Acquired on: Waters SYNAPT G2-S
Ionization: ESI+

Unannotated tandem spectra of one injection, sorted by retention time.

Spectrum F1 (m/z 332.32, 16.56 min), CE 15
mz  height
78.98  4
91.05  16
92.06  4
98.14  5
122.95  3
138.95  18
156.96  3
159.05  6
162.98  8
190.98  4
219.01  6
220.01  6
230.19  4
238.99  4
240.26  39
241.27  21
261.05  10
332.32  100

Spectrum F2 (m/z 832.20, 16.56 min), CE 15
mz  height
147.06  19
207.03  10
208.03  13
209.02  18
221.08  29
222.08  11
222.08  9
266.99  42
267.99  12
281.04  65
282.04  11
307.01  10
341.01  20
342.00  12
355.06  100
356.06  39
357.05  20
832.20  41

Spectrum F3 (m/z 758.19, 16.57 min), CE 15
mz  height
147.06  47
207.03  18
221.08  55
222.08  23
281.04  100
282.04  54
326.96  19
341.01  42
344.01  14
355.06  32
356.06  13
415.02  13
419.25  10
429.07  10
431.08  12
503.09  16
576.44  10
758.18  16

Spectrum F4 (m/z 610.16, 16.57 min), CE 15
mz  height
73.05  36
149.04  22
221.08  53
266.99  95
267.82  21
272.66  32
281.04  59
282.05  34
283.05  18
355.06  91
356.06  100
357.05  27
358.05  19
396.26  17
400.97  27
489.05  22
543.14  17
610.15  25

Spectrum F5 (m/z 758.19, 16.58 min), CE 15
mz  height
73.05  9
147.06  31
207.03  8
221.08  40
266.99  13
267.99  8
281.04  100
282.04  31
283.04  18
326.96  21
327.95  8
341.00  17
341.01  25
415.02  18
429.07  25
503.08  16
758.18  17
758.19  20

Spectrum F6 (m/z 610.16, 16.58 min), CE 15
mz  height
147.06  24
207.03  24
221.08  79
250.96  11
265.01  31
266.99  98
267.99  37
281.04  100
283.04  11
355.05  20
355.06  99
356.06  75
357.07  13
399.63  12
400.95  16
492.03  16
570.33  31
596.58  11

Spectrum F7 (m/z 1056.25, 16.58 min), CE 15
mz  height
147.06  20
207.03  24
208.03  18
221.08  49
222.08  18
281.04  97
282.04  37
283.04  23
341.01  45
342.00  19
343.00  13
355.06  100
356.06  66
357.06  44
415.02  13
429.07  30
430.07  17
1056.25  82

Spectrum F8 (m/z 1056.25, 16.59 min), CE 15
mz  height
73.05  17
207.03  25
221.08  100
266.99  34
281.04  94
282.04  67
283.04  22
341.00  30
355.06  98
356.05  28
357.05  33
415.02  18
429.07  26
430.07  19
431.07  22
503.08  18
505.08  19
1056.24  97

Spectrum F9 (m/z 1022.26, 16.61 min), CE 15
mz  height
232.98  44
339.70  29
431.33  29
593.22  39
659.92  27
702.55  29
787.31  30
832.25  28
846.66  29
853.94  35
885.75  38
896.57  30
908.23  36
980.22  45
980.23  69
981.23  100
982.22  48
1022.26  26

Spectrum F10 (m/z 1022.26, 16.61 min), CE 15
mz  height
161.46  43
172.06  100
177.06  42
303.30  80
332.75  46
372.39  43
373.20  57
415.23  60
465.40  65
472.13  72
632.51  44
650.74  55
657.48  59
778.51  44
867.18  53
871.84  60
950.75  65
1022.25  86

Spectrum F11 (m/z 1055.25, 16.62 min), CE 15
mz  height
147.06  17
207.03  22
221.08  78
222.08  20
281.04  93
282.04  24
283.04  25
341.01  48
342.01  17
343.01  12
355.06  100
356.06  41
357.05  26
415.02  21
429.07  38
430.07  17
503.08  19
1055.25  72

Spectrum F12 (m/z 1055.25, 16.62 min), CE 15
mz  height
73.05  7
147.06  12
207.03  22
221.08  41
266.99  18
281.04  70
282.04  24
295.09  8
341.01  40
342.00  10
355.06  100
356.06  26
357.05  23
415.02  9
429.07  26
430.07  11
503.08  13
1055.25  35

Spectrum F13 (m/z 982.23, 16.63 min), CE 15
mz  height
147.06  17
207.03  25
221.08  35
222.08  16
281.04  100
282.04  27
283.04  21
341.01  48
342.01  24
343.01  14
355.06  44
356.06  19
357.05  27
429.07  26
430.07  23
504.08  16
982.23  55
982.24  19

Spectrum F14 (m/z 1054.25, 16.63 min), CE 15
mz  height
73.05  10
147.06  15
207.03  29
221.08  71
266.99  17
281.04  95
282.04  20
341.01  37
342.01  12
355.06  100
356.06  32
357.06  15
415.02  21
429.07  30
430.07  11
431.07  10
503.09  20
1054.25  43

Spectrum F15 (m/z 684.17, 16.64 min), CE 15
mz  height
147.06  8
203.14  9
207.03  19
221.08  13
266.99  9
281.04  13
324.97  9
341.01  100
342.01  11
343.01  12
355.06  25
400.97  10
429.07  30
430.07  7
431.07  15
431.08  9
684.16  7
684.17  8

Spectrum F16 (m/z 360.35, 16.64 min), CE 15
mz  height
91.06  10
92.06  10
104.94  10
134.10  12
135.73  10
159.05  6
165.96  6
194.98  6
240.04  7
268.29  11
269.28  11
272.29  12
319.04  8
323.11  7
328.95  19
341.89  10
345.28  8
360.35  100

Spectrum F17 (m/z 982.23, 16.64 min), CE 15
mz  height
147.06  18
207.03  26
221.08  50
281.04  100
282.04  20
283.04  31
341.00  43
341.01  16
342.01  32
343.00  24
355.06  40
356.06  33
429.07  27
430.07  29
431.07  26
503.09  16
504.09  15
982.23  70

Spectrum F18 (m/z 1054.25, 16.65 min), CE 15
mz  height
147.06  9
207.03  22
221.08  46
222.08  8
266.99  11
281.04  75
282.04  17
341.00  38
342.01  7
343.00  5
355.06  100
356.06  32
357.05  12
415.02  14
429.07  31
430.07  11
504.09  10
1054.25  42

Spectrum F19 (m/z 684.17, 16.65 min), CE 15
mz  height
73.05  24
147.06  23
207.03  46
207.59  9
221.07  9
221.08  17
266.99  9
266.99  15
324.98  9
341.01  100
343.00  17
355.06  29
356.06  11
400.97  15
429.07  43
429.08  10
430.08  27
684.17  14

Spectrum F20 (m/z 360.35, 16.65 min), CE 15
mz  height
73.05  7
91.05  24
130.50  8
164.94  10
182.95  18
192.98  9
200.96  15
220.97  13
228.37  5
231.10  7
241.26  5
268.29  100
269.30  24
292.68  8
320.03  10
322.98  6
354.87  24
360.35  49

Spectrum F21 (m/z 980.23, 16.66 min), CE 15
mz  height
147.06  24
207.03  27
221.08  49
266.99  14
281.04  100
282.04  22
283.04  13
341.01  70
342.01  20
355.06  59
356.06  19
415.02  15
429.07  47
430.07  20
431.07  12
503.08  20
504.09  12
980.23  44

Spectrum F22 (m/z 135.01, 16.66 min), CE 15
mz  height
86.06  89
96.55  100
108.69  74

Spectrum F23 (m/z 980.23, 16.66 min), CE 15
mz  height
147.06  14
207.03  31
221.08  47
266.99  15
281.04  100
282.04  22
283.04  10
341.01  65
342.00  20
355.06  57
356.06  13
357.06  14
415.02  22
429.07  53
430.07  27
431.07  10
503.09  23
980.23  56

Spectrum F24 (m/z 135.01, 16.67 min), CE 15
mz  height
107.00  100
107.09  83
111.11  78

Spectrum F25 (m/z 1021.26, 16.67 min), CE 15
mz  height
310.69  31
316.83  26
423.29  24
579.43  28
624.51  30
788.87  73
800.79  27
891.31  32
980.21  29
980.23  67
981.23  100
982.24  79
983.22  33
983.23  43
984.23  31
996.56  31
1021.24  33
1021.27  27

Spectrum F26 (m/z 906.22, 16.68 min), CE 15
mz  height
207.03  37
221.08  60
239.57  18
266.99  46
281.04  42
341.00  27
341.01  60
342.00  36
355.06  100
356.06  34
429.07  39
429.07  57
430.07  30
431.07  42
728.67  18
906.20  17
906.21  34
906.23  23

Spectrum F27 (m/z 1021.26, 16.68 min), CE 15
mz  height
125.25  25
192.91  48
231.63  29
270.39  31
460.59  27
491.04  29
522.39  30
664.43  34
725.20  24
736.03  29
816.63  22
859.51  22
866.15  30
914.68  40
938.75  25
998.13  22
1021.25  100
1021.27  26

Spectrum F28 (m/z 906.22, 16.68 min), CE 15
mz  height
73.05  26
206.36  15
207.02  58
221.08  71
222.08  13
266.99  32
268.99  13
281.04  75
282.04  37
341.00  87
342.01  46
355.05  75
356.06  66
357.05  21
429.07  100
430.07  42
430.08  19
906.22  65

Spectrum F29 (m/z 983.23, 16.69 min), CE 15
mz  height
147.06  25
207.03  29
221.08  74
266.99  24
281.04  85
282.04  46
283.04  54
341.01  75
342.01  56
355.06  33
356.06  31
357.05  40
429.07  55
430.07  33
431.07  30
980.24  33
981.23  25
983.23  100

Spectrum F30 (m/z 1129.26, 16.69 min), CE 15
mz  height
147.06  21
207.03  27
221.08  62
266.99  18
281.04  67
282.04  23
283.04  15
341.01  29
343.01  14
355.06  100
356.06  27
357.06  27
415.02  14
429.07  56
430.08  28
431.07  17
1129.26  42
1129.28  32

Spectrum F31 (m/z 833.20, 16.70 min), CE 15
mz  height
208.03  23
215.76  24
221.08  69
266.99  59
281.04  87
282.04  24
345.04  22
355.06  100
356.06  84
357.05  22
357.06  23
417.02  19
429.07  28
503.08  17
509.11  17
677.47  19
694.92  22
833.20  37

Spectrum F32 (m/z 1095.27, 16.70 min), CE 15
mz  height
333.46  24
403.02  43
413.09  16
466.13  19
505.16  19
548.94  22
652.93  23
732.48  16
743.03  16
755.00  19
777.32  27
779.42  18
832.90  54
933.80  16
1044.49  25
1073.57  16
1073.62  21
1095.27  100

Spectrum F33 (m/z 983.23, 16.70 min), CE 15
mz  height
147.06  21
207.03  22
221.08  54
223.08  35
266.99  22
281.04  100
283.04  57
341.01  55
342.01  20
355.06  38
356.06  21
357.06  43
429.07  25
430.07  30
431.07  25
505.09  19
983.22  25
983.24  35

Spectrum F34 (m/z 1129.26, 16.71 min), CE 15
mz  height
207.03  28
221.08  42
266.99  19
281.04  58
282.04  22
295.09  13
341.01  60
342.01  18
355.06  100
356.06  32
357.06  23
429.07  61
430.07  26
431.07  25
431.08  9
504.09  8
1129.25  14
1129.27  52

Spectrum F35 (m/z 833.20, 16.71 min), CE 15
mz  height
147.06  13
207.03  26
207.32  8
221.08  23
266.99  17
281.04  67
282.04  14
283.04  11
339.02  9
341.01  13
355.06  100
356.05  9
356.06  18
357.05  13
400.97  12
415.02  11
429.07  22
833.20  10

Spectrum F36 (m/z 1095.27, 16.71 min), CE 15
mz  height
230.10  23
454.23  23
466.25  20
487.21  15
587.07  66
593.82  22
649.30  25
723.82  58
730.13  27
738.75  24
867.89  20
870.14  47
897.00  20
919.97  15
932.06  24
937.07  16
973.31  36
1095.27  100

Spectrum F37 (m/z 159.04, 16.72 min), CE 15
mz  height
55.38  29
56.47  43
56.59  32
75.88  34
90.06  33
91.64  55
96.13  37
98.05  26
101.31  26
111.80  100
116.11  28
120.69  38
129.03  27
138.73  34
147.45  51
148.41  34
152.64  45
159.05  71

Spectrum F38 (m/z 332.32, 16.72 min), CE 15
mz  height
79.06  8
81.07  5
91.05  24
117.00  6
122.95  7
138.95  16
163.99  4
164.96  7
190.98  10
194.97  5
219.01  14
227.93  7
240.26  42
241.26  15
261.06  3
300.24  3
329.04  4
332.32  100

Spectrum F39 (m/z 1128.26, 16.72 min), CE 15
mz  height
73.05  7
207.03  29
221.08  57
222.08  12
266.99  24
281.04  52
281.05  13
282.04  13
341.01  24
342.01  15
343.00  7
355.06  100
356.06  20
357.06  12
415.02  13
429.07  57
430.07  12
1128.26  32

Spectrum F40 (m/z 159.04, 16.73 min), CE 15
mz  height
63.54  52
69.03  90
87.03  48
102.09  100
113.00  62
117.00  79
118.00  100
119.00  48

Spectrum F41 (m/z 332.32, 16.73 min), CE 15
mz  height
91.05  20
122.96  3
138.95  18
138.95  4
140.97  4
154.98  3
156.96  8
159.04  3
159.25  3
162.98  7
186.04  5
190.98  3
201.00  9
219.01  6
240.26  65
241.26  6
261.05  14
332.32  100

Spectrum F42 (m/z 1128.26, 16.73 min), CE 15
mz  height
207.03  25
221.08  73
222.08  16
266.99  23
281.04  72
282.04  11
341.01  46
342.01  11
355.06  100
356.05  22
356.06  9
400.97  11
415.02  9
429.07  43
430.07  32
431.07  16
503.09  10
1128.27  38

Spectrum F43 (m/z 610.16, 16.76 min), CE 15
mz  height
73.05  9
147.06  23
221.08  20
221.08  28
222.08  18
248.98  11
259.41  8
266.99  50
268.99  13
281.04  59
326.96  12
355.06  100
356.06  22
357.06  16
371.09  8
400.97  26
402.96  16
403.97  8

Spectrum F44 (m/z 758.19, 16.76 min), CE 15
mz  height
73.05  12
147.06  16
207.03  22
221.08  11
266.99  10
281.04  100
282.04  10
282.05  17
283.04  28
326.96  10
327.95  10
341.01  47
343.00  11
415.02  19
429.07  20
430.07  12
503.09  18
758.19  30

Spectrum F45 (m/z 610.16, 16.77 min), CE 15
mz  height
73.05  21
147.06  30
149.04  44
221.08  61
222.08  24
266.99  66
267.99  34
281.04  96
327.96  18
355.06  100
355.72  17
356.06  65
356.06  23
357.05  38
357.06  18
400.97  38
415.03  22
610.16  39

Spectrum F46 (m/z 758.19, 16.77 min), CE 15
mz  height
73.05  8
147.06  10
207.02  11
208.03  10
221.08  18
281.04  100
282.04  23
282.04  9
283.04  15
326.95  10
341.00  41
343.01  14
355.06  16
415.02  8
416.02  14
503.09  11
758.17  9
758.19  15

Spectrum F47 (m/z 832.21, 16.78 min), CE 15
mz  height
73.05  9
74.22  11
147.06  11
149.04  13
221.08  17
221.08  24
222.08  12
266.99  9
266.99  10
281.04  48
341.00  28
343.00  9
355.06  100
356.06  24
357.06  18
429.08  14
832.20  23
832.22  9

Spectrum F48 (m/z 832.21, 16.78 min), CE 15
mz  height
73.05  14
147.06  20
221.08  26
266.99  32
281.04  26
281.04  47
282.04  11
283.04  17
341.00  41
342.01  13
355.06  100
356.05  25
357.05  11
415.02  18
503.09  11
616.86  16
832.19  15
832.21  10

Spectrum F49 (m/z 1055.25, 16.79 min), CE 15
mz  height
207.03  21
221.08  62
222.08  11
266.99  15
281.04  78
282.04  27
283.04  15
341.01  38
342.01  9
355.06  100
356.06  43
357.05  19
415.02  14
429.07  30
430.07  11
503.09  10
504.09  12
1055.25  50

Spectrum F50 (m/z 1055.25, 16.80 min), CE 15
mz  height
147.06  16
207.03  32
221.08  68
222.08  16
266.99  16
281.04  100
282.04  31
283.04  19
341.01  41
342.01  22
355.06  97
356.06  37
357.05  28
415.02  15
429.07  30
503.09  21
504.08  13
1055.25  72

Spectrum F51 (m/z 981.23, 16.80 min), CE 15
mz  height
147.06  21
207.02  16
221.08  40
266.99  15
281.04  100
282.04  16
282.05  11
341.00  12
341.01  32
342.01  17
355.06  67
357.06  21
415.02  14
429.07  36
430.07  18
503.09  20
504.09  19
981.23  50

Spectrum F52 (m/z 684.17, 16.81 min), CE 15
mz  height
147.06  35
207.03  45
221.08  43
223.08  12
266.99  17
281.04  15
324.97  10
341.01  100
342.00  11
342.01  14
355.06  42
357.05  17
400.97  12
429.07  43
430.07  25
431.07  14
503.34  13
684.17  22

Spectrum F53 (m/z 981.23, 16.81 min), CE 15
mz  height
147.06  15
207.03  23
221.08  51
222.08  25
266.99  16
281.04  100
282.04  36
283.04  17
341.00  41
343.00  15
355.06  59
356.06  19
429.07  39
430.07  21
431.07  16
503.09  13
981.23  34
981.24  18

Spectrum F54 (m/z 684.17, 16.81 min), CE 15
mz  height
73.05  15
147.06  31
207.03  21
221.08  37
266.99  19
267.99  13
268.99  10
281.04  23
324.98  17
341.01  100
342.00  23
343.00  31
355.06  51
429.07  48
429.08  12
430.07  17
431.06  13
684.17  17

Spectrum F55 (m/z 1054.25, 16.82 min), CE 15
mz  height
147.06  13
207.03  28
221.08  46
222.08  12
281.04  89
282.04  14
283.04  8
341.01  35
342.01  10
355.06  100
356.06  39
357.06  10
415.02  13
429.07  30
430.07  14
503.09  12
504.08  10
1054.25  48

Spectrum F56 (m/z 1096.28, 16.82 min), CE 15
mz  height
290.21  49
327.51  62
406.85  66
527.37  55
613.02  69
637.92  80
802.05  62
858.87  77
870.64  51
905.10  100
913.65  49
976.64  54
987.71  66
1024.04  55
1054.23  62
1055.24  53
1055.26  48
1056.25  79

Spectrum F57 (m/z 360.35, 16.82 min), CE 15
mz  height
140.75  10
148.95  14
166.96  7
175.27  6
182.95  12
219.59  7
222.98  9
248.84  6
263.01  10
268.29  44
268.46  6
269.30  7
302.79  6
336.64  11
339.41  8
358.56  9
360.29  12
360.35  100

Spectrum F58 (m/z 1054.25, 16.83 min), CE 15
mz  height
73.05  11
207.03  17
221.08  51
222.08  12
266.99  13
281.04  84
282.04  18
283.04  9
341.01  33
342.01  12
355.06  100
356.06  25
357.05  14
415.02  12
429.07  38
430.07  10
503.09  16
1054.25  36

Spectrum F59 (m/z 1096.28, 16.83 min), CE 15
mz  height
524.10  35
652.15  27
724.54  32
780.51  29
801.12  24
880.20  26
899.97  35
931.63  29
962.81  25
966.44  48
1013.98  25
1054.23  45
1055.25  60
1056.26  100
1057.23  48
1086.71  44
1096.26  56
1096.28  45

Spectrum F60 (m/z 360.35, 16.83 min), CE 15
mz  height
91.05  20
92.06  5
95.07  11
120.94  8
122.08  5
124.12  5
134.10  7
181.96  14
187.97  4
266.18  5
268.29  20
268.30  8
269.29  19
270.31  12
272.47  5
325.98  5
360.24  6
360.35  100
